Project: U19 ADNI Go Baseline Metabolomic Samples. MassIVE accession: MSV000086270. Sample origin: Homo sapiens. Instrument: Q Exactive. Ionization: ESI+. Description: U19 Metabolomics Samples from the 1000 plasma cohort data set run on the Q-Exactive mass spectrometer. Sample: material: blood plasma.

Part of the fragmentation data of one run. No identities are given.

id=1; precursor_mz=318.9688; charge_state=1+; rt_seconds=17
m/z       Relative
80.9482   70
82.9452   17
138.9061  17
140.9031  8
203.0520  100
204.0555  5

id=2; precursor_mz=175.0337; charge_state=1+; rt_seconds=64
m/z       Relative
55.9350   20
70.0656   8
88.9687   12
90.9479   6
97.0078   26
101.1152  4
106.9919  52
107.9503  10
125.0023  100
125.9609  11
126.9550  6
128.9505  88
130.0646  10
134.0023  6
135.9450  34
141.8428  5
146.9610  38
148.0179  6
151.9367  10
153.0385  4
153.9555  12
158.0024  38
158.0597  5
158.9609  9
175.0337  16

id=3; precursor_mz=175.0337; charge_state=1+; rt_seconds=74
m/z       Relative
55.9350   15
72.0813   5
78.9975   5
88.9687   13
92.9006   6
97.0078   24
106.9920  62
107.9507  9
114.9716  5
125.0023  100
125.9608  11
126.9552  5
128.9505  55
130.0072  4
133.9265  6
135.9451  27
146.0596  30
146.9610  18
147.0629  9
151.9368  5
153.9553  10
158.0025  32
166.0288  5
175.0336  34

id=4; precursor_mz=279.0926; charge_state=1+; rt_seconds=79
m/z       Relative
62.9780   2
75.8860   2
80.9482   14
82.9452   6
84.0724   3
90.9769   5
120.0805  4
149.0229  9
164.9200  9
187.9793  3
219.0564  20
279.0923  100

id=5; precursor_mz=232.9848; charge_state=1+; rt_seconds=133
m/z       Relative
113.9637  5
125.9355  12
153.0282  100
154.0316  8
164.9200  7
171.1005  5
199.0956  5
232.9847  86

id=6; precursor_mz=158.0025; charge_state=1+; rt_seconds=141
m/z       Relative
55.9350   39
72.0814   6
72.9376   13
78.9974   18
88.9687   11
90.9480   16
90.9769   18
97.0078   48
98.0965   4
106.9920  92
107.9505  13
111.9684  4
113.9637  49
125.0023  100
125.9609  9
128.9505  54
131.9740  18
135.9451  28
146.9608  19
153.9555  9

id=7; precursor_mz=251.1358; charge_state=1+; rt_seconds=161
m/z       Relative
59.0497   22
117.0910  4
191.1036  100
192.1070  15

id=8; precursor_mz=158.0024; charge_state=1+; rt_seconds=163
m/z       Relative
55.9350   24
72.0812   11
72.9375   10
78.9974   16
88.9686   8
90.9479   9
90.9769   25
97.0078   45
98.0966   6
106.9920  91
107.9504  9
113.9636  43
125.0023  100
125.9609  6
128.9505  47
131.9740  17
135.9450  22
146.9609  12
153.9554  6

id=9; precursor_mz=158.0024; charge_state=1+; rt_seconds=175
m/z       Relative
55.9350   30
72.0812   11
72.9375   9
78.9974   20
88.9687   7
90.9480   11
90.9769   32
97.0077   51
98.0965   8
106.9920  95
107.9505  11
113.9636  38
125.0023  100
125.9608  7
128.9505  39
131.9739  21
135.9450  22
146.9610  12
149.9844  5
153.9554  4

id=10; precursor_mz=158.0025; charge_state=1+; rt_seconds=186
m/z       Relative
55.9350   22
70.0656   6
72.0812   15
72.9376   14
78.9974   19
88.9687   6
90.9479   11
90.9768   42
97.0077   47
98.0965   11
106.9919  93
107.9503  6
113.9636  36
125.0023  100
125.9608  6
128.9505  36
131.9739  14
135.9451  15
146.9608  9
153.9554  6

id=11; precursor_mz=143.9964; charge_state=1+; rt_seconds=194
m/z       Relative
62.9296   8
72.0812   16
84.9600   61
85.0764   5
98.0966   4
100.1122  100
102.9703  10
103.9557  14
114.1151  42
120.0234  19
121.9660  64
122.0190  8

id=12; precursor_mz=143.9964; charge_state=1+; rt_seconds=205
m/z       Relative
58.0657   5
62.9296   9
72.0812   15
84.9600   51
85.0763   4
100.1122  100
102.9704  8
103.9556  20
114.1151  38
120.0234  15
121.9660  70
122.0190  4

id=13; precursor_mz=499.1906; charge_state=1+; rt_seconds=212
m/z       Relative
55.0549   40
61.0402   14
67.9991   5
68.0188   6
72.0711   5
72.9855   5
75.9789   5
77.9710   5
80.9482   9
83.0859   100
90.9769   34
141.0177  29
158.9636  19
175.1114  17
217.1221  11
218.9431  7
226.9514  13
235.1320  15
268.2421  6
273.0449  7
274.3337  7
287.1988  17
288.2032  6
295.9432  7
357.2370  7
480.2216  6

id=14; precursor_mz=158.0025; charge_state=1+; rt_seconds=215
m/z       Relative
55.9350   17
70.0656   4
72.0812   20
72.9376   9
78.9975   14
90.9480   10
90.9769   62
97.0078   53
98.0966   13
106.9920  100
107.9505  10
113.9637  38
125.0023  100
125.9607  5
128.9506  32
131.9741  13
135.9450  13
141.1383  4
146.9609  12
158.0028  4

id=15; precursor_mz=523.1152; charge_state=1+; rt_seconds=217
m/z       Relative
62.9823   7
104.9924  10
118.9715  17
178.9917  5
180.9841  4
325.1020  24
339.1176  6
347.0830  100
348.0873  13
367.1117  98
368.1153  17
373.3574  4
379.1090  6
388.1576  4
463.0952  5

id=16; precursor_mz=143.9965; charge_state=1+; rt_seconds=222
m/z       Relative
58.0657   4
62.9296   11
72.0812   14
84.9600   43
100.1122  100
102.9704  6
103.9557  17
114.1151  26
120.0235  7
121.9660  72

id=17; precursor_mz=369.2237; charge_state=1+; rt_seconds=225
m/z       Relative
50.0026   4
52.0810   3
59.9197   4
80.9483   9
90.9768   13
96.9220   10
118.0377  4
164.9199  8
202.1938  5
236.2159  5
369.2236  100

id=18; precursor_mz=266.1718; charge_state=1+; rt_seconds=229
m/z       Relative
56.0527   4
80.9482   12
90.9769   19
101.9094  5
109.9942  5
137.0775  6
145.0322  5
145.1011  5
152.0287  5
233.8896  5
266.1718  100

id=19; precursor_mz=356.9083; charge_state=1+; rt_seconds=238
m/z       Relative
54.0083   6
55.9494   5
80.9482   13
82.9453   11
90.9769   100
220.9339  64
288.9212  26
296.7109  7
345.0703  6

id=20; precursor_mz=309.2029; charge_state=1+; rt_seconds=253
m/z       Relative
60.0826   3
71.9477   4
73.0845   4
78.9400   4
108.0446  4
109.0647  4
126.9232  4
156.0110  6
156.0759  6
159.1481  4
258.7964  4
262.9441  4
265.1790  6
309.2024  100

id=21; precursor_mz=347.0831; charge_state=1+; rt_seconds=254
m/z       Relative
59.9318   2
80.9482   22
82.9452   7
90.9768   7
113.0597  17
237.1546  3
307.9334  3
319.9437  3
347.0830  100

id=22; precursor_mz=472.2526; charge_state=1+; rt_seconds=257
m/z       Relative
62.9823   12
104.9922  21
116.9922  5
118.9714  100
119.9752  6
120.9870  11
132.9870  5
148.9821  4
159.0024  10
178.9922  29
221.0026  11
222.0057  5
295.1270  81
296.1306  60
297.1339  8
309.1428  8
310.1466  5
407.7591  4
452.4486  4

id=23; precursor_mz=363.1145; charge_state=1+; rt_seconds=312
m/z       Relative
80.9482   31
82.9454   10
90.9769   99
158.9637  37
226.9507  13
295.1271  100
296.1306  16
305.0837  6
323.1225  5

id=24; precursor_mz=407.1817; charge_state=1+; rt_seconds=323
m/z       Relative
80.9482   5
90.9768   31
204.9564  5
220.9341  6
247.1476  4
280.1508  3
284.2758  3
357.6736  4
379.9656  4
407.1816  100

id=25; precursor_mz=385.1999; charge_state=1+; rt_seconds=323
m/z       Relative
80.9484   4
83.0495   5
90.9767   24
133.0645  100
134.0680  16
192.9135  4
317.2059  14

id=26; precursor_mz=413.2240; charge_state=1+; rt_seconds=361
m/z       Relative
55.0671   4
64.9779   29
73.9910   4
78.9957   6
80.9483   21
82.9452   18
90.9769   74
112.1348  6
119.0855  33
158.9637  17
220.9342  9
226.9507  6
249.2611  5
293.8828  6
294.8623  6
345.2365  100
346.2392  27
406.8373  5

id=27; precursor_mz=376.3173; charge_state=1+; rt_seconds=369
m/z       Relative
74.0044   1
80.9482   4
85.0652   5
90.9769   17
94.0469   1
103.9893  1
107.9669  2
112.9577  1
118.9711  1
205.7561  2
240.9026  2
258.8938  2
376.3173  100

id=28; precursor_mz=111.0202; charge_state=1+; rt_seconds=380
m/z       Relative
72.9376   6
77.9991   4
87.0043   100
88.0045   45
89.0022   24
96.0096   12
97.0097   23
98.0073   13

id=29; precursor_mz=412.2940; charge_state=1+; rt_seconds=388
m/z       Relative
80.9482   8
82.9454   5
90.9769   17
158.9639  5
376.3174  100
377.3216  19

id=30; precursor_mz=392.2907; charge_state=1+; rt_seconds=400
m/z       Relative
57.0706   14
71.0860   15
80.9482   9
89.0600   4
90.9770   14
107.9670  4
149.0230  100
150.0263  18
167.0333  10
195.1223  5

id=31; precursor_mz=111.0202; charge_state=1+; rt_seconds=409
m/z       Relative
69.0453   5
70.0657   7
77.9991   5
87.0043   100
88.0045   85
89.0023   45
90.9480   4
96.0095   13
97.0097   56
98.0074   26

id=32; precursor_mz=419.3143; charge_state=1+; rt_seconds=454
m/z       Relative
57.0705   47
71.0860   100
72.0894   7
85.1015   43
149.0230  91
150.0262  12

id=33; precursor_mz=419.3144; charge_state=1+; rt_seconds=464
m/z       Relative
57.0705   20
71.0860   44
85.1015   26
149.0229  100
150.0263  9

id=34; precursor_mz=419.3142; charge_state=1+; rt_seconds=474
m/z       Relative
57.0706   32
71.0860   68
72.0895   4
85.1016   44
149.0230  100
150.0262  11

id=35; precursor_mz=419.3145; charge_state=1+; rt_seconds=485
m/z       Relative
57.0705   30
71.0860   52
85.1015   40
101.1412  4
149.0230  100
150.0264  8
193.8490  4
339.2850  5

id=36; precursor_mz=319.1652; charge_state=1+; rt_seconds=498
m/z       Relative
90.9768   4
184.8884  44
252.8757  5
319.1655  100

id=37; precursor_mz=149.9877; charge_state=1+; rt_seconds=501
m/z       Relative
67.9354   12
78.9992   10
82.0142   10
86.9930   9
87.0044   29
88.0045   100
97.0097   52
100.0245  39
105.0034  16
110.0087  15
111.0202  38
113.9636  22
115.9640  38
118.0348  7
126.9718  13
128.0190  89
131.9739  6
133.9744  20
138.9797  15
140.9509  8
146.0294  6

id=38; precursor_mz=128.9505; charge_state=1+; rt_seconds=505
m/z       Relative
77.9991   8
86.0067   7
87.0043   100
96.0095   12
111.9683  4
113.9636  79

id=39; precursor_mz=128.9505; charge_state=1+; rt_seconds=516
m/z       Relative
77.9991   8
86.0067   6
87.0043   100
96.0095   11
111.9683  6
113.9636  79
